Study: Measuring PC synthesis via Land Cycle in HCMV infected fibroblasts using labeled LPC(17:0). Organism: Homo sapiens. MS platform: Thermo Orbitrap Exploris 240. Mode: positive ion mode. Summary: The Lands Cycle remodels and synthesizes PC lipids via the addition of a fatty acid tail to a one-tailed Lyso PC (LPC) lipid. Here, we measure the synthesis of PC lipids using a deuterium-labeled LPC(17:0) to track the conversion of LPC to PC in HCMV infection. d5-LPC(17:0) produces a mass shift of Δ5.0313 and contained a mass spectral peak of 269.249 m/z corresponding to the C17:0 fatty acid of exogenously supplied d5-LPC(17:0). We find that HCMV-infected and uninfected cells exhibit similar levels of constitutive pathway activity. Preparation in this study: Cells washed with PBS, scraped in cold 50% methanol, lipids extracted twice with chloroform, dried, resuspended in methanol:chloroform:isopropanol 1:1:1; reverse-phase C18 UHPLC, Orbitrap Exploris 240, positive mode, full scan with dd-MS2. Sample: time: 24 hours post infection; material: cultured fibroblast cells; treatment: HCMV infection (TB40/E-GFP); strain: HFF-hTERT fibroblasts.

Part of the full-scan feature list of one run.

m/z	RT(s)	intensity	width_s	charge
923.7807	693	1.9e5	8	-
758.6811	694	1.4e5	4	-
730.6498	694	8.8e4	5	1
688.6027	694	6.2e5	4	1
693.5581	694	5.1e5	4	1
568.3633	694	2.4e5	200	-
916.8310	694	1.5e5	19	-
759.6842	694	1.3e5	3	-
709.5318	694	8.1e4	4	-
924.8373	694	7.4e4	7	-
964.8333	694	5.7e4	11	1
1498.4091	696	1.2e5	4	1
1004.8637	696	1.0e5	9	-
813.6945	696	1.7e5	7	1
808.7390	698	4.9e5	7	1
631.5422	698	7.1e4	4	1
502.2927	698	6.8e4	9	-
846.7547	698	7.9e5	9	1
930.8483	698	6.2e5	10	1
892.8326	698	4.3e5	6	1
851.7102	698	2.2e5	10	1
917.8352	698	1.2e5	10	-
1005.8673	698	8.5e4	6	-
724.5279	698	6.3e4	8	1
722.6812	699	3.7e5	5	1
920.7700	699	1.7e5	7	1
638.5873	699	1.2e5	4	1
708.6651	699	8.4e4	6	1
888.8015	699	8.1e4	13	1
1054.8806	699	6.1e4	4	-
643.5425	700	4.8e5	4	1
669.5582	700	3.0e5	6	1
664.6027	700	3.8e5	5	1
970.7859	701	8.0e4	6	1
748.6968	701	3.5e5	6	1
734.6808	701	7.0e4	7	1
918.8481	702	4.5e5	7	-
929.8358	702	1.3e5	6	-
895.8516	702	1.1e5	6	-
920.8558	702	9.9e4	7	-
992.8634	702	7.1e4	8	-
908.7707	704	5.8e4	6	-
801.6943	705	7.3e5	4	1
893.6995	705	1.5e5	6	1
839.7102	705	1.3e5	8	1
527.3193	705	5.7e4	9	-
942.8481	705	6.7e5	8	1
866.8169	705	5.4e5	4	1
834.7545	705	4.6e5	8	1
914.8168	705	4.0e5	6	1
838.7860	705	3.4e5	3	1
852.8015	705	1.3e5	5	1
928.8322	705	1.3e5	8	-
817.6684	705	7.8e4	4	-
228.2322	705	6.1e4	9	-
698.6809	706	4.1e5	5	1
684.6651	706	9.8e4	5	-
946.7858	706	9.5e4	11	-
1212.1440	706	7.9e4	3	-
1216.0956	706	2.0e5	4	1
635.5163	706	6.0e4	5	1
570.4574	706	6.0e4	11	-
770.6803	707	2.2e5	6	1
1316.1266	707	1.8e5	4	1
614.5864	707	1.6e5	4	1
697.5917	707	9.5e4	4	-
698.5959	707	7.1e4	4	-
756.6655	708	6.3e5	4	1
735.5476	708	4.9e5	4	1
741.6294	708	4.0e5	5	1
884.7709	708	1.0e5	6	-
1416.1583	708	7.9e4	3	1
947.7885	708	7.0e4	7	-
503.3561	708	1.0e5	11	-
728.6343	708	8.7e4	4	-
940.8322	709	6.1e5	7	1
864.8014	709	5.8e5	7	1
925.7964	709	4.0e5	4	1
860.7699	709	2.9e5	8	1
878.8160	709	2.7e5	5	1
955.8518	709	2.4e5	5	-
964.7387	709	1.1e5	6	1
1048.8326	709	9.3e4	10	-
972.8012	709	8.9e4	7	-
919.7140	710	2.6e5	6	1
791.5626	710	6.2e4	10	-
865.7251	710	6.0e4	13	1
843.6839	710	1.5e5	7	1
1575.4276	711	1.5e5	5	1
1573.4285	711	1.4e5	5	-
209.2012	711	6.7e4	40	-
895.6994	711	7.5e4	7	-
912.7988	711	6.2e4	6	-
713.5463	712	8.9e4	4	-
1572.4282	712	8.5e4	6	-
1268.1268	713	7.6e5	4	1
710.6809	713	5.1e5	4	1
1263.1708	713	4.1e5	3	1
682.6496	713	3.9e5	4	1
661.5317	713	2.7e5	5	1
1574.4283	713	2.1e5	6	-
910.7860	713	1.0e5	7	1
1451.2828	713	1.0e5	4	1
696.6649	713	9.0e4	4	-
1035.8342	713	8.9e4	4	1
697.6687	713	7.6e4	4	-
948.8360	713	6.6e4	6	-
648.5252	713	6.2e4	30	-
926.8525	713	2.1e5	7	1
1318.1427	713	2.0e5	4	1
1313.1859	713	1.2e5	3	1
1027.9739	713	1.2e5	6	1
702.5418	713	9.0e4	7	-
225.1962	713	6.9e4	13	-
1450.2776	713	6.6e4	4	-
919.8515	714	5.7e5	8	-
760.6968	714	4.9e5	4	1
732.6654	714	3.6e5	4	1
904.8318	714	2.3e5	8	1
711.5478	714	1.7e5	4	1
746.6803	714	1.5e5	3	1
740.6765	714	8.6e4	14	-
399.3664	714	7.2e4	8	-
488.3368	714	7.2e4	19	-
995.8820	714	6.5e4	4	-
764.6394	714	6.3e4	30	-
548.3580	714	5.7e4	35	-
1476.2946	714	5.7e4	4	-
574.3161	715	6.9e4	10	-
660.3526	715	6.4e4	14	-
812.5413	715	5.8e4	18	-
467.2208	715	5.6e4	42	-
870.7026	715	1.3e5	8	-
1006.8794	716	4.3e5	6	1
890.8170	716	4.3e5	8	1
927.7408	716	2.8e5	5	1
992.8638	716	1.4e5	5	1
964.8330	717	6.7e4	6	-
869.6990	717	1.6e5	7	-
894.8483	718	6.3e5	5	1
886.7854	718	1.3e5	18	-
852.8024	718	8.7e4	3	1
786.7124	718	3.3e5	4	1
777.7308	718	2.5e5	6	1
758.6809	718	2.2e5	4	1
815.7099	718	2.1e5	5	1
743.6452	718	1.6e5	6	1
697.5894	719	3.8e5	4	1
692.6300	719	3.5e5	9	-
737.5635	719	1.7e5	4	1
772.6968	719	9.2e4	5	1
278.2454	720	9.7e4	210	-
299.0618	720	8.9e4	12	-
1370.1728	720	7.5e4	3	1
736.6967	720	6.8e5	5	1
708.6656	720	5.3e5	5	1
687.5477	720	2.8e5	5	1
693.6334	720	2.7e5	6	-
1320.1587	720	2.3e5	4	1
762.7122	720	2.2e5	5	1
722.6810	720	2.0e5	3	1
1315.2032	720	1.8e5	3	1
678.6185	720	1.5e5	4	1
887.7891	720	1.1e5	18	-
683.5737	720	8.5e4	6	-
748.6966	720	8.0e4	6	1
410.3476	720	6.8e4	42	-
680.6332	720	6.3e4	4	-
936.8013	720	5.9e4	5	-
761.5882	720	5.9e4	13	-
948.8013	721	3.6e5	7	1
953.7565	721	1.0e5	7	1
1282.1419	722	1.0e5	4	1
712.6969	722	1.9e5	5	1
725.3660	722	6.2e4	23	-
628.6025	722	5.7e4	9	-
633.5580	723	4.6e5	5	1
1032.8952	723	2.2e5	6	1
878.8188	723	1.7e5	4	1
947.7292	723	6.2e4	8	1
916.8324	723	6.5e5	4	1
925.8043	723	6.3e5	7	1
1008.8949	723	5.7e5	7	1
841.7256	723	3.4e5	6	1
930.8482	723	2.7e5	6	1
895.7150	723	2.1e5	7	1
994.8790	723	1.4e5	7	1
967.8513	723	7.3e4	15	-
929.7566	725	2.3e5	7	1
279.0933	725	5.7e4	34	-
924.8013	726	7.9e5	8	-
531.2716	727	8.6e4	20	-
654.6184	727	6.7e5	4	1
716.6341	727	6.0e5	4	1
721.5893	727	3.9e5	5	1
867.7413	727	3.0e5	6	1
675.5502	727	1.2e5	7	1
1647.4486	727	1.1e5	4	1
758.6806	727	8.6e4	3	-
1296.1585	727	7.2e4	3	-
